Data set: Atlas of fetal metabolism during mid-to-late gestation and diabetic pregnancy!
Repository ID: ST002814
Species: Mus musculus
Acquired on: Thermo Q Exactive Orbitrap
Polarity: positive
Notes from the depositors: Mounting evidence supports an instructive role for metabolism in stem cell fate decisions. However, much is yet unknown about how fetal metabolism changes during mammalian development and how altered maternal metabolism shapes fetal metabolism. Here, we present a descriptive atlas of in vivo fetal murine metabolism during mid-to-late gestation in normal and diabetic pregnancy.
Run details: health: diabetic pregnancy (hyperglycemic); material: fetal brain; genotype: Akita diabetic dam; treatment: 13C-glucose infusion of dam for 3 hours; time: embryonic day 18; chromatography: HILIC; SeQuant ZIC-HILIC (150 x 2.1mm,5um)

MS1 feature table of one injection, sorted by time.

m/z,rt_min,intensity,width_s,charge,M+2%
214.2159,26.72,6.6e3,60,-,-
174.1846,26.72,4.5e3,31,-,-
243.1944,26.72,4.3e3,232,-,-
150.0757,26.72,3.9e3,28,-,-
241.1436,26.72,3.7e3,42,-,-
138.0909,26.78,4.2e3,35,-,-
512.4136,26.78,4.1e3,28,-,-
212.0532,26.84,9.5e3,70,-,-
366.2088,26.84,4.5e3,243,-,-
433.0402,26.84,3.8e3,35,-,-
184.0962,26.84,3.7e3,39,-,-
186.2210,26.90,3.5e4,174,-,-
91.0545,26.90,5.0e3,59,-,-
174.1483,26.90,3.7e3,25,-,-
212.0129,26.95,4.1e4,63,-,-
238.1988,26.95,4.1e3,80,-,-
344.0328,26.95,3.7e3,24,-,-
212.1733,27.01,2.7e4,35,-,-
139.0861,27.01,4.3e3,38,-,-
324.1425,27.01,4.2e3,59,-,-
212.1353,27.07,1.2e4,83,-,-
187.2242,27.07,4.8e3,106,-,-
148.0963,27.07,4.5e3,106,-,-
240.1349,27.19,4.4e3,91,-,-
209.1527,27.19,4.1e3,35,-,-
113.9636,27.25,7.7e3,42,-,-
285.1792,27.30,4.0e3,17,-,-
167.0810,27.37,4.1e3,42,-,-
212.1772,27.42,4.0e4,38,-,-
212.0555,27.42,1.1e4,21,-,-
171.1732,27.42,8.7e3,28,-,-
260.1480,27.42,3.9e3,49,-,-
230.1296,27.42,3.8e3,14,-,-
467.1444,27.42,3.7e3,24,-,-
212.0087,27.48,1.4e4,14,-,-
280.1530,27.48,3.6e3,24,-,-
164.1357,27.48,3.5e3,28,-,-
212.1047,27.71,3.5e4,170,-,-
138.0909,27.71,4.0e3,42,-,-
217.0811,27.76,3.5e3,28,-,-
212.0149,27.88,3.0e4,14,-,-
